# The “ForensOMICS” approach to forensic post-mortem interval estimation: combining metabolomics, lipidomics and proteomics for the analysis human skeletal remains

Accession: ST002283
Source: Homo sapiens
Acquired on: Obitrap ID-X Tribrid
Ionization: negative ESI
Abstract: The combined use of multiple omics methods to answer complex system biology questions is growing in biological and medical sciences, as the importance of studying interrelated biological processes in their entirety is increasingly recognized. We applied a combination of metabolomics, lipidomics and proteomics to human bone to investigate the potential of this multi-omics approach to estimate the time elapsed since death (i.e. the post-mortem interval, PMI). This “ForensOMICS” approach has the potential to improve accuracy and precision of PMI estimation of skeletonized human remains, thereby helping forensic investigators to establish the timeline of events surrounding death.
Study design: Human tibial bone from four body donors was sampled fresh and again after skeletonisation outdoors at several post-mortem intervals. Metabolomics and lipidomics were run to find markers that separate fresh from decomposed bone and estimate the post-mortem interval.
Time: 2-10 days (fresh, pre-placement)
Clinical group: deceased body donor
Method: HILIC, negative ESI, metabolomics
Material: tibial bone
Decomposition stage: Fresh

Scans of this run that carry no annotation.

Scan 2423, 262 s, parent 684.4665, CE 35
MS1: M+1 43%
|m/e|Rel. Int.|
|---|---|
|112.9849|56|
|178.1521|40|
|256.2390|36|
|268.1361|38|
|295.8853|39|
|372.2921|36|
|506.3206|100|
|589.4384|39|
|638.4190|43|
|638.4805|38|

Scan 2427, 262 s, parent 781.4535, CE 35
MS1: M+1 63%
|m/e|Rel. Int.|
|---|---|
|85.0491|21|
|100.9329|61|
|115.9197|31|
|119.0286|28|
|155.8944|28|
|158.9746|100|
|280.9918|38|
|417.3779|45|
|509.2955|38|
|559.2169|45|

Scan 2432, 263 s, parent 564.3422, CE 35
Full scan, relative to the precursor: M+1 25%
|m/e|Rel. Int.|
|---|---|
|81.0716|9|
|131.9323|12|
|312.0721|10|
|359.7149|10|
|457.9597|11|
|564.3426|100|

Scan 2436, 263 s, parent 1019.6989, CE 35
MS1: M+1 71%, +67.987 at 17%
|m/e|Rel. Int.|
|---|---|
|118.9554|44|
|156.9659|52|
|158.0867|59|
|168.8092|57|
|205.8571|74|
|261.0582|61|
|293.2100|100|
|391.0198|66|
|514.2520|71|
|594.0157|87|
|833.2014|69|

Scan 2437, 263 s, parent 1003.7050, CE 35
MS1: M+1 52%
|m/e|Rel. Int.|
|---|---|
|113.8703|58|
|121.0308|68|
|133.8627|80|
|137.1146|70|
|161.9778|76|
|357.3492|100|
|501.3615|96|

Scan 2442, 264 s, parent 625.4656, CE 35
|m/e|Rel. Int.|
|---|---|
|145.9289|43|
|149.8128|49|
|154.0778|44|
|158.9746|52|
|160.1909|50|
|168.8796|47|
|222.1621|55|
|260.9701|42|
|282.9663|48|
|293.1751|67|
|315.0612|100|
|391.8347|43|
|447.1576|61|
|579.2562|50|

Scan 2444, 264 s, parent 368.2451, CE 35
|m/e|Rel. Int.|
|---|---|
|77.0162|13|
|176.8881|13|
|199.0446|21|
|201.1265|12|
|224.0759|76|
|266.0130|21|
|268.0659|23|
|296.0969|47|
|304.7222|14|
|324.0913|100|
|346.6647|14|

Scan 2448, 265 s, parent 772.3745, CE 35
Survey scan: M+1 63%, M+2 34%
|m/e|Rel. Int.|
|---|---|
|100.9330|57|
|133.8835|31|
|158.9749|62|
|208.9788|35|
|272.0168|38|
|285.0783|43|
|375.2376|54|
|436.5173|38|
|462.2848|91|
|504.0024|46|
|541.5879|44|
|586.8176|44|
|594.3816|100|
|726.4823|40|

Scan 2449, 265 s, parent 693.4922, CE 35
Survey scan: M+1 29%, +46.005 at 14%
|m/e|Rel. Int.|
|---|---|
|123.0122|81|
|135.8816|90|
|396.4016|92|
|451.2915|87|
|504.0841|84|
|629.5206|100|

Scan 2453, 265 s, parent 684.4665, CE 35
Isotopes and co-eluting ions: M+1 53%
|m/e|Rel. Int.|
|---|---|
|112.9848|94|
|229.2008|26|
|265.7492|23|
|350.8350|27|
|377.2555|25|
|503.5749|26|
|506.3206|100|
|506.7702|24|
|532.0253|29|
|551.9093|28|
|598.0787|25|
|630.3094|29|
|638.4164|42|
|675.7312|30|

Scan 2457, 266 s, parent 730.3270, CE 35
|m/e|Rel. Int.|
|---|---|
|100.9336|48|
|115.9208|29|
|158.9754|55|
|184.0439|28|
|188.0727|25|
|348.3258|25|
|408.2815|24|
|462.2885|88|
|489.3279|25|
|543.7656|27|
|552.3386|100|
|594.3857|66|
|684.4360|88|

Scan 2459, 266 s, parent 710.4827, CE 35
|m/e|Rel. Int.|
|---|---|
|85.9977|82|
|96.9003|95|
|122.9408|93|
|203.9798|91|
|358.4261|100|
|547.9266|86|

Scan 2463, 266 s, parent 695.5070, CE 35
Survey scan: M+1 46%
|m/e|Rel. Int.|
|---|---|
|84.7999|7|
|91.7469|6|
|98.8666|6|
|109.6433|7|
|113.5368|6|
|114.2848|7|
|140.0742|7|
|154.2616|10|
|173.4051|100|
|283.5113|7|
|302.5234|7|
|635.1844|7|

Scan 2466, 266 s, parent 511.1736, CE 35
|m/e|Rel. Int.|
|---|---|
|75.8853|17|
|94.9171|19|
|102.9566|40|
|112.9849|24|
|158.0848|18|
|238.9305|26|
|260.8808|18|
|264.3198|18|
|306.1380|17|
|306.9185|17|
|315.0615|24|
|333.0716|100|
|374.8420|18|
|465.1674|79|

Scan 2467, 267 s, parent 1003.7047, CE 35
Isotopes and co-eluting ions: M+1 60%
|m/e|Rel. Int.|
|---|---|
|116.8590|50|
|123.0135|100|
|123.0884|54|
|132.0882|57|
|141.9606|52|
|157.8109|60|
|233.1565|74|
|278.2676|76|
|312.8160|81|
|516.6635|91|

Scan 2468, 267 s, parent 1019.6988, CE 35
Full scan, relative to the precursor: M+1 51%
|m/e|Rel. Int.|
|---|---|
|104.9268|61|
|338.9557|89|
|423.3690|85|
|713.8431|100|
|816.6766|84|

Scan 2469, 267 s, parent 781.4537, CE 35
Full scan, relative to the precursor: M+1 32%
|m/e|Rel. Int.|
|---|---|
|91.8969|28|
|91.9601|25|
|100.9330|77|
|102.0550|31|
|115.9199|43|
|151.9797|34|
|158.9747|100|
|192.8071|41|
|210.7795|42|
|262.8603|39|
|586.2559|48|
|645.2423|56|

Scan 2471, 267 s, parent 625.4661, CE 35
|m/e|Rel. Int.|
|---|---|
|115.9203|78|
|136.1756|76|
|158.0916|71|
|222.2788|70|
|240.1573|72|
|269.7525|99|
|293.1762|98|
|315.0625|100|
|407.7764|81|

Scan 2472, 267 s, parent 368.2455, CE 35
|m/e|Rel. Int.|
|---|---|
|90.8719|14|
|154.9327|13|
|156.9979|28|
|183.0496|24|
|199.0450|28|
|224.0758|59|
|268.0657|26|
|296.0970|67|
|324.0922|100|

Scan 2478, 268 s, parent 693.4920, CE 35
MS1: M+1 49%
|m/e|Rel. Int.|
|---|---|
|99.0552|70|
|142.1209|67|
|168.8739|63|
|197.8855|65|
|211.1971|61|
|257.8606|79|
|281.2263|62|
|308.9253|70|
|330.8160|63|
|450.4640|73|
|478.4746|75|
|629.5181|100|
|656.5657|65|

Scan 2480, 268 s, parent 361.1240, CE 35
|m/e|Rel. Int.|
|---|---|
|61.9878|100|
|84.9243|8|
|178.1875|8|
|271.9448|7|

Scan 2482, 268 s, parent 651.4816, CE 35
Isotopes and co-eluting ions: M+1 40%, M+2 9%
|m/e|Rel. Int.|
|---|---|
|78.9077|37|
|127.1365|32|
|161.9992|32|
|174.9552|100|
|443.8799|35|
|458.9510|34|

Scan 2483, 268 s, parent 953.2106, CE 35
|m/e|Rel. Int.|
|---|---|
|122.9560|56|
|223.0270|99|
|235.9369|83|
|251.0427|69|
|252.8741|93|
|258.2416|74|
|382.7300|75|
|400.9563|77|
|422.9681|74|
|635.0914|90|
|743.4517|100|

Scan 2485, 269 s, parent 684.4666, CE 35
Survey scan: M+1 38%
|m/e|Rel. Int.|
|---|---|
|112.9850|54|
|125.9395|33|
|136.1760|37|
|190.7886|37|
|192.8587|32|
|196.9528|36|
|229.2843|35|
|245.7295|35|
|296.8880|32|
|322.8702|36|
|506.3203|100|
|638.4154|42|

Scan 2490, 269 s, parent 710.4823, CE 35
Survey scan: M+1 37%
|m/e|Rel. Int.|
|---|---|
|122.9360|84|
|138.0839|91|
|195.8756|81|
|247.8647|80|
|692.0564|100|

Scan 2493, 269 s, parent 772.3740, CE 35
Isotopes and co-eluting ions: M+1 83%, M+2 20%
|m/e|Rel. Int.|
|---|---|
|100.9329|52|
|115.9199|45|
|158.9744|83|
|166.7945|23|
|192.9505|25|
|200.7640|28|
|210.2302|28|
|294.3223|30|
|462.2851|87|
|464.4233|34|
|467.0515|32|
|529.0963|30|
|594.3822|100|
|726.4767|44|

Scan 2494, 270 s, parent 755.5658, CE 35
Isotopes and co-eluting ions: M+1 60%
|m/e|Rel. Int.|
|---|---|
|91.8681|47|
|96.8768|46|
|124.0562|62|
|125.8954|58|
|142.8304|76|
|158.9745|83|
|174.0774|73|
|206.0093|81|
|348.6510|92|
|448.9999|98|
|687.8393|100|

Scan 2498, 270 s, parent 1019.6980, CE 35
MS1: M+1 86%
|m/e|Rel. Int.|
|---|---|
|107.9965|63|
|122.9060|82|
|139.9684|68|
|147.8365|71|
|174.9509|77|
|346.4035|80|
|361.0671|85|
|436.9152|90|
|479.1960|89|
|607.5574|96|
|627.3558|89|
|675.6232|90|
|787.3199|92|
|888.2933|100|

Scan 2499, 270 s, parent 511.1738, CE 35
|m/e|Rel. Int.|
|---|---|
|99.9483|18|
|102.9563|35|
|112.9849|22|
|133.9975|15|
|193.2450|17|
|206.8011|17|
|225.9992|19|
|238.8690|22|
|238.9299|20|
|246.2551|18|
|315.0601|22|
|333.0718|100|
|344.0554|16|
|465.1683|78|

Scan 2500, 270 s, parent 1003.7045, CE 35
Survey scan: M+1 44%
|m/e|Rel. Int.|
|---|---|
|104.9333|39|
|108.0749|40|
|115.8838|41|
|474.3242|66|
|735.6028|100|
|942.5147|68|

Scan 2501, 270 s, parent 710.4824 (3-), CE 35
|m/e|Rel. Int.|
|---|---|
|173.4004|47|
|173.4101|100|
|210.2856|19|
|213.0111|19|
|440.0529|20|
|459.8290|22|
|467.8888|21|
|564.4410|22|
|609.8106|25|
|630.4551|21|
|751.5848|24|
|1059.2345|23|
|1081.6299|30|
|1218.7479|22|

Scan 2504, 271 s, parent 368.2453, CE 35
|m/e|Rel. Int.|
|---|---|
|181.0338|17|
|199.0437|20|
|224.0758|53|
|264.0351|12|
|266.0128|11|
|268.0657|27|
|296.0972|33|
|324.0919|100|
|327.0219|11|

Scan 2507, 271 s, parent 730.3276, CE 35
|m/e|Rel. Int.|
|---|---|
|88.9116|15|
|100.9335|32|
|140.1030|12|
|158.9753|33|
|314.7327|15|
|462.2874|59|
|552.3387|56|
|594.3865|59|
|684.4355|100|

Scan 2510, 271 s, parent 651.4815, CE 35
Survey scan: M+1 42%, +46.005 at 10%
|m/e|Rel. Int.|
|---|---|
|122.8568|63|
|138.1301|59|
|174.9549|100|
|213.1609|51|
|245.0016|47|
|345.7067|45|
|474.4944|51|
|609.0615|59|
|611.3060|46|

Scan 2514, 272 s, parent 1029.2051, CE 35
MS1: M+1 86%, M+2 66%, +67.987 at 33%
|m/e|Rel. Int.|
|---|---|
|122.8680|68|
|123.1330|77|
|147.1487|78|
|294.0819|82|
|296.7689|100|
|423.8109|90|

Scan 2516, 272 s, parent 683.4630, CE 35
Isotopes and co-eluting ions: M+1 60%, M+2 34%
|m/e|Rel. Int.|
|---|---|
|83.9256|10|
|99.1178|11|
|104.8708|11|
|205.0746|10|
|505.3183|100|
|631.2709|11|
|637.4131|39|

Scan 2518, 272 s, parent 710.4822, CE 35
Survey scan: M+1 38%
|m/e|Rel. Int.|
|---|---|
|112.9856|95|
|122.8730|100|
|282.1303|71|
|296.0981|73|
|318.0074|78|
|383.6792|87|
|431.1962|98|
|505.7084|81|
|569.0835|79|
|634.6324|80|
|693.4612|83|

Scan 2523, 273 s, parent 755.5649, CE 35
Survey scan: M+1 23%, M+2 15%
|m/e|Rel. Int.|
|---|---|
|84.0191|40|
|85.9411|38|
|110.1016|57|
|122.9655|68|
|136.8438|74|
|144.1448|77|
|191.2289|86|
|253.8767|83|
|267.9012|100|
|396.4474|93|
|478.2680|90|

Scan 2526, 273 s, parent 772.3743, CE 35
|m/e|Rel. Int.|
|---|---|
|100.9330|26|
|115.9200|19|
|158.9746|57|
|218.9295|26|
|333.8779|25|
|400.9142|25|
|417.1217|24|
|423.3579|33|
|462.2851|100|
|589.9686|24|
|594.3806|85|
|726.4774|56|

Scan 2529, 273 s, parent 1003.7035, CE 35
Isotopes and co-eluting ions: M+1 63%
|m/e|Rel. Int.|
|---|---|
|101.0538|45|
|109.0893|46|
|121.0544|58|
|126.9772|65|
|138.8207|64|
|152.1904|64|
|158.1846|87|
|170.0392|74|
|328.0490|75|
|331.9690|75|
|389.7777|87|
|821.0447|85|
|832.1744|100|
|944.2149|94|

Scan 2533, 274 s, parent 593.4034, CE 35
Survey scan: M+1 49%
|m/e|Rel. Int.|
|---|---|
|112.0354|82|
|177.8982|82|
|221.1957|86|
|243.1281|87|
|316.3287|100|
|337.1012|85|
|340.3408|88|
|574.9808|92|

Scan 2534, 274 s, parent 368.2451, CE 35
|m/e|Rel. Int.|
|---|---|
|123.0009|9|
|128.0361|9|
|156.9980|9|
|164.0713|9|
|181.0337|12|
|183.0506|11|
|193.1075|8|
|199.0442|28|
|207.0959|10|
|224.0757|46|
|251.9978|12|
|268.0658|18|
|296.0967|54|
|324.0918|100|

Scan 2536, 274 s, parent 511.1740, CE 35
|m/e|Rel. Int.|
|---|---|
|102.9562|28|
|123.0045|14|
|123.0115|15|
|146.0388|12|
|222.8475|13|
|238.9309|16|
|250.7590|14|
|260.8813|20|
|306.9174|20|
|315.0610|40|
|333.0720|100|
|384.7296|16|
|465.1686|66|

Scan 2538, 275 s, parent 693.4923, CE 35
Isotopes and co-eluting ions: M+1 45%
|m/e|Rel. Int.|
|---|---|
|89.0061|14|
|129.9335|20|
|279.2315|100|
|293.2103|36|
|487.0719|17|
|629.5233|25|
|647.5308|23|

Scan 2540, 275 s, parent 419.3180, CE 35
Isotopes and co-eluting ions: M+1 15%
|m/e|Rel. Int.|
|---|---|
|89.0238|100|
|111.0073|17|
|131.0513|20|
|148.9560|34|
|153.8601|18|
|165.1486|18|
|228.8395|19|
|289.6997|21|
|357.2806|44|
|403.9647|23|

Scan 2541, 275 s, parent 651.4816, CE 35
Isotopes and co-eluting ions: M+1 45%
|m/e|Rel. Int.|
|---|---|
|111.1090|34|
|149.1348|30|
|174.9259|39|
|174.9552|100|
|177.9007|29|
|195.7907|31|
|242.9431|51|
|310.1191|32|
|441.1621|31|
|530.7067|33|

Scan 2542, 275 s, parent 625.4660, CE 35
|m/e|Rel. Int.|
|---|---|
|96.9508|66|
|168.1041|61|
|211.2627|72|
|218.2563|71|
|236.1047|72|
|324.7346|75|
|447.1572|100|
|468.2961|74|
|475.3734|64|
|478.6786|71|
|524.5719|78|
|561.2313|77|
|563.7190|71|
|579.2543|73|

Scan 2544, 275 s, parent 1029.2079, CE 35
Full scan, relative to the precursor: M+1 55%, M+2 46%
|m/e|Rel. Int.|
|---|---|
|112.8478|54|
|114.9734|58|
|121.1468|68|
|180.9338|73|
|255.2924|88|
|281.7035|81|
|501.8393|99|
|511.2815|98|
|516.7130|100|
|832.4404|100|

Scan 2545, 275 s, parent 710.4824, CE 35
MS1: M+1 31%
|m/e|Rel. Int.|
|---|---|
|177.8788|81|
|263.8169|91|
|341.0495|97|
|345.8677|100|
|474.4904|87|
|504.8631|91|
|604.7060|97|

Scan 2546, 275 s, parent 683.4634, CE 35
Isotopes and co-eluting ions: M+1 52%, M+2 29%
|m/e|Rel. Int.|
|---|---|
|104.0440|11|
|114.0762|12|
|177.0197|9|
|251.2816|14|
|293.2137|10|
|505.3188|100|
|637.4157|39|

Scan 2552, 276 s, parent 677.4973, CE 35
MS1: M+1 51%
|m/e|Rel. Int.|
|---|---|
|114.9115|100|
|125.9083|79|
|164.8090|94|
|212.1184|84|
|265.3013|77|
|396.3561|82|
|496.2579|94|
|511.7380|99|
|512.0505|100|
|647.9874|90|

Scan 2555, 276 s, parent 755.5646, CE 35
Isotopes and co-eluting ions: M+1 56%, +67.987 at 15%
|m/e|Rel. Int.|
|---|---|
|87.8656|39|
|93.9563|46|
|111.0799|58|
|127.9554|60|
|130.8993|65|
|137.9242|60|
|158.9746|73|
|211.1498|77|
|357.8914|92|
|459.7995|89|
|537.9349|91|
|717.5808|100|

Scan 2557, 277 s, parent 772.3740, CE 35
|m/e|Rel. Int.|
|---|---|
|100.9329|59|
|115.9202|43|
|122.9772|25|
|129.1228|20|
|158.9745|100|
|191.1111|25|
|191.1821|26|
|319.0449|29|
|396.8440|33|
|462.2855|85|
|594.3802|100|
|726.4791|78|
|750.0870|33|

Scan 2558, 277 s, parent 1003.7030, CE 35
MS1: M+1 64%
|m/e|Rel. Int.|
|---|---|
|179.9030|79|
|204.9731|89|
|229.2272|82|
|241.2802|99|
|278.8115|81|
|346.6664|87|
|434.1339|93|
|447.2336|88|
|472.5526|87|
|530.8437|100|
|554.7646|96|
|762.2977|89|

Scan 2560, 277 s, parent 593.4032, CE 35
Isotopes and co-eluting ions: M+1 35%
|m/e|Rel. Int.|
|---|---|
|102.0446|99|
|166.9870|81|
|199.2087|86|
|209.2091|89|
|217.1709|91|
|372.9565|89|
|398.8533|100|

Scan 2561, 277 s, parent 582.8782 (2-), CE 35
|m/e|Rel. Int.|
|---|---|
|173.4033|100|
|173.4125|21|
|174.9551|88|
|242.9421|47|
|262.7211|13|
|310.8687|24|
|310.9289|47|
|378.8566|17|
|378.9160|19|
|405.1095|25|
|454.3817|13|
|537.2079|35|
|625.4706|13|
|692.2681|13|

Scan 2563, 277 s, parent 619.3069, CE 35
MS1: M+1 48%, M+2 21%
|m/e|Rel. Int.|
|---|---|
|100.9329|87|
|115.9201|34|
|122.9860|14|
|138.9151|16|
|158.9747|100|
|508.2744|15|
|603.0497|16|

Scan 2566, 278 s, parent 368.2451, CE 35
|m/e|Rel. Int.|
|---|---|
|150.8255|9|
|175.0248|9|
|183.0494|16|
|199.0447|11|
|224.0756|38|
|254.0496|12|
|266.0123|11|
|296.0970|55|
|324.0917|100|

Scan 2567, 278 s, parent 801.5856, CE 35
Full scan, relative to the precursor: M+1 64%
|m/e|Rel. Int.|
|---|---|
|122.8330|29|
|125.0962|42|
|127.8727|28|
|159.9168|32|
|208.9013|41|
|233.1620|40|
|281.2467|64|
|373.9996|41|
|525.3781|86|
|534.7349|42|
|787.8075|45|
|801.5839|100|

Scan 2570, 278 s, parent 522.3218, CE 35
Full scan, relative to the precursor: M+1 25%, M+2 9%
|m/e|Rel. Int.|
|---|---|
|97.0286|74|
|112.9852|88|
|123.0193|87|
|202.8450|100|
|345.1956|81|
|399.2470|90|

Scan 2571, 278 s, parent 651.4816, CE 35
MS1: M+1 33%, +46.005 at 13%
|m/e|Rel. Int.|
|---|---|
|120.0392|44|
|121.0713|51|
|124.9090|57|
|174.9552|100|
|242.9425|66|
|250.2439|48|
|626.6656|55|

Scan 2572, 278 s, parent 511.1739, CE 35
|m/e|Rel. Int.|
|---|---|
|102.9563|26|
|112.9850|15|
|159.1530|15|
|179.0589|14|
|179.0681|14|
|235.1171|14|
|238.9308|22|
|306.9178|16|
|315.0607|33|
|327.2817|13|
|333.0714|100|
|390.0290|16|
|465.1686|42|
|477.7983|14|

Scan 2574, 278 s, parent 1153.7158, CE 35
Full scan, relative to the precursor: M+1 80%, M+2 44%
|m/e|Rel. Int.|
|---|---|
|127.8565|31|
|145.8447|30|
|164.8464|39|
|172.7911|31|
|173.8239|34|
|177.8288|35|
|290.0876|44|
|310.6946|44|
|410.4498|51|
|441.3341|43|
|779.4776|48|
|921.9168|48|
|1031.0035|49|
|1153.7136|100|

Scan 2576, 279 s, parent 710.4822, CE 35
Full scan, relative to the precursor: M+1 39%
|m/e|Rel. Int.|
|---|---|
|112.0951|86|
|254.8376|98|
|305.3653|88|
|473.2825|97|
|623.5966|100|

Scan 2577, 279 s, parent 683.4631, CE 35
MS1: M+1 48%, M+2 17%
|m/e|Rel. Int.|
|---|---|
|100.9330|21|
|131.9164|17|
|151.8095|14|
|158.9743|16|
|229.1277|13|
|245.9945|13|
|308.6636|12|
|388.2534|13|
|436.9186|14|
|458.0912|16|
|505.3183|100|
|529.4039|14|
|637.4139|54|

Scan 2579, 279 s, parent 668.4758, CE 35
|m/e|Rel. Int.|
|---|---|
|168.8901|78|
|186.9745|73|
|191.1211|100|
|194.1679|76|
|223.8002|84|
|251.7856|81|
|253.9419|79|

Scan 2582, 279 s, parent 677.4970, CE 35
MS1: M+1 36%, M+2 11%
|m/e|Rel. Int.|
|---|---|
|172.9323|100|
|182.7961|80|
|196.2401|79|
|424.0738|86|

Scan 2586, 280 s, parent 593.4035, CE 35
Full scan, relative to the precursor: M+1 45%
|m/e|Rel. Int.|
|---|---|
|136.9235|82|
|245.1466|96|
|357.9681|100|
|392.0228|81|
|471.4758|87|
|496.0002|90|
|518.7249|84|

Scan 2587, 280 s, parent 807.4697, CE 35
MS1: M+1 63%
|m/e|Rel. Int.|
|---|---|
|98.0760|15|
|100.9329|83|
|115.9201|26|
|141.9970|24|
|152.1642|21|
|158.9745|100|
|417.8486|32|
|441.3811|29|
|487.5547|29|
|504.8148|25|
|599.9431|33|
|629.5195|31|
|706.3862|29|
|761.4173|55|

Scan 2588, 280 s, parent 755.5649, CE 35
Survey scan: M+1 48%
|m/e|Rel. Int.|
|---|---|
|100.9331|64|
|104.9093|52|
|146.8907|82|
|152.1149|98|
|220.2358|86|
|737.5305|100|

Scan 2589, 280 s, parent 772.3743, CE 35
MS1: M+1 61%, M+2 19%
|m/e|Rel. Int.|
|---|---|
|100.9330|53|
|113.9653|16|
|119.9811|13|
|129.8807|14|
|158.9745|59|
|161.8846|18|
|166.0418|15|
|169.1952|15|
|443.8985|23|
|462.2841|42|
|489.4095|23|
|498.4090|23|
|526.6340|20|
|594.3808|100|

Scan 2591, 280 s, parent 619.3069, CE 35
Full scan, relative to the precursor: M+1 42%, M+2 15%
|m/e|Rel. Int.|
|---|---|
|100.9330|93|
|101.1019|8|
|107.0754|9|
|115.9201|48|
|151.8693|9|
|158.9746|100|
|174.9153|9|
|478.2964|10|

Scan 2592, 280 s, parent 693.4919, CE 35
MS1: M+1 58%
|m/e|Rel. Int.|
|---|---|
|96.0342|23|
|117.8771|23|
|232.9401|19|
|279.2314|100|
|293.2102|46|
|337.7661|24|
|385.0526|19|
|586.9426|19|
|607.7566|22|
|647.3369|21|
|647.5289|38|

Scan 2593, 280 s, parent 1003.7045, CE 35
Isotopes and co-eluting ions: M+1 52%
|m/e|Rel. Int.|
|---|---|
|112.0193|56|
|121.1237|58|
|122.9750|62|
|197.0201|88|
|502.9321|87|
|545.6796|100|

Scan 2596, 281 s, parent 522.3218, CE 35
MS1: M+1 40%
|m/e|Rel. Int.|
|---|---|
|119.0956|79|
|192.8209|89|
|346.1917|100|
|379.4186|97|

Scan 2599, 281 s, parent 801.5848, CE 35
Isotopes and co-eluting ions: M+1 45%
|m/e|Rel. Int.|
|---|---|
|120.8979|33|
|121.9531|31|
|125.0962|77|
|132.1558|33|
|187.8612|38|
|272.8541|44|
|281.2477|62|
|390.8175|46|
|405.3638|45|
|461.0751|53|
|577.8545|50|
|679.1044|59|
|690.7761|51|
|801.5881|100|

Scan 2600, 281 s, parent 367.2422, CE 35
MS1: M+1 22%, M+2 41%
|m/e|Rel. Int.|
|---|---|
|98.1227|13|
|193.0067|13|
|199.0443|30|
|224.0757|60|
|229.9483|14|
|259.7874|13|
|266.0133|18|
|296.0968|74|
|324.0917|100|

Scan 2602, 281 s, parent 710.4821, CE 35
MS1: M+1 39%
|m/e|Rel. Int.|
|---|---|
|98.7456|8|
|116.6035|8|
|121.4099|8|
|122.9498|11|
|141.3052|8|
|155.8443|8|
|173.4034|100|
|173.4125|16|
|195.3366|7|
|325.0678|8|

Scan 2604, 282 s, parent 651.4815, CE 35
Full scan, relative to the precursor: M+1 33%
|m/e|Rel. Int.|
|---|---|
|150.1446|53|
|174.9553|100|
|249.8400|59|
|252.9139|50|
|292.8105|48|
|628.0675|53|
|636.3402|64|

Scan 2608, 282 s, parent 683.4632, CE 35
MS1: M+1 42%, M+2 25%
|m/e|Rel. Int.|
|---|---|
|108.7495|9|
|111.5588|9|
|150.7275|9|
|173.3999|35|
|173.4095|100|
|176.0518|9|
|188.2462|9|
|505.3182|82|
|637.4144|34|

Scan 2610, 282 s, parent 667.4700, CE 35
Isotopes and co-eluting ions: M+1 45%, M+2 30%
|m/e|Rel. Int.|
|---|---|
|91.9902|81|
|93.9208|88|
|96.9141|92|
|165.8274|83|
|223.9882|100|
|317.8738|84|
|383.7944|86|
|402.6878|91|
|583.9696|86|

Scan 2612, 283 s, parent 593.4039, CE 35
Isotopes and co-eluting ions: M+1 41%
|m/e|Rel. Int.|
|---|---|
|76.9898|94|
|77.0178|76|
|123.0056|97|
|153.9475|82|
|271.0161|82|
|278.6967|100|
|442.0451|99|
|516.9606|98|

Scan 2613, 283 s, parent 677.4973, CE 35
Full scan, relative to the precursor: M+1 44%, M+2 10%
|m/e|Rel. Int.|
|---|---|
|122.9809|97|
|237.9230|84|
|444.3972|94|
|610.8934|100|

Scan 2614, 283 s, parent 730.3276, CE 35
|m/e|Rel. Int.|
|---|---|
|100.9337|52|
|128.1442|19|
|158.9756|30|
|258.8973|17|
|260.8286|19|
|375.2355|21|
|418.8963|18|
|462.2877|60|
|502.5917|22|
|552.3392|79|
|594.3845|51|
|684.4363|100|
|702.1706|22|

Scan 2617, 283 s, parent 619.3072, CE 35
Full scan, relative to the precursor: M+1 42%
|m/e|Rel. Int.|
|---|---|
|100.9330|69|
|115.9200|71|
|140.0843|22|
|146.0893|24|
|158.9743|100|
|261.1169|27|
|340.0647|23|
|465.3775|25|
|582.2761|25|

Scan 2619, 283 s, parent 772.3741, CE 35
|m/e|Rel. Int.|
|---|---|
|91.0870|17|
|100.9329|42|
|103.1337|19|
|106.0465|20|
|115.9198|30|
|123.0293|27|
|158.9747|66|
|378.3429|30|
|395.9409|34|
|462.2838|63|
|594.3821|100|
|726.4827|53|

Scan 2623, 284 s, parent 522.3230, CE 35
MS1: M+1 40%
|m/e|Rel. Int.|
|---|---|
|112.9851|47|
|120.1355|58|
|123.0124|100|
|261.2737|50|
|272.0703|49|

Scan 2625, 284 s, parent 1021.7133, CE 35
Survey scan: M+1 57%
|m/e|Rel. Int.|
|---|---|
|118.1424|64|
|191.1013|95|
|486.8804|90|
|592.6750|100|
|625.8410|79|
|712.6466|84|
|716.2540|92|

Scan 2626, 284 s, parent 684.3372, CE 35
|m/e|Rel. Int.|
|---|---|
|80.0904|40|
|112.9848|100|
|127.8495|34|
|331.3030|41|
|472.7471|46|
|506.3205|95|
|545.6842|44|
|587.4709|37|
|638.4142|53|

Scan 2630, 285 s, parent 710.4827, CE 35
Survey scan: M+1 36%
|m/e|Rel. Int.|
|---|---|
|91.8960|87|
|146.0586|83|
|177.0614|81|
|200.8323|91|
|243.7253|93|
|277.2651|99|
|297.2401|93|
|315.8869|94|
|473.8483|99|
|529.0422|100|

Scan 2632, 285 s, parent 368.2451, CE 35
|m/e|Rel. Int.|
|---|---|
|81.0296|14|
|151.9686|16|
|153.8914|15|
|168.9609|14|
|181.0335|16|
|183.0499|16|
|199.0449|46|
|224.0760|49|
|238.0550|19|
|251.9977|21|
|268.0655|18|
|296.0971|83|
|321.2875|16|
|324.0918|100|
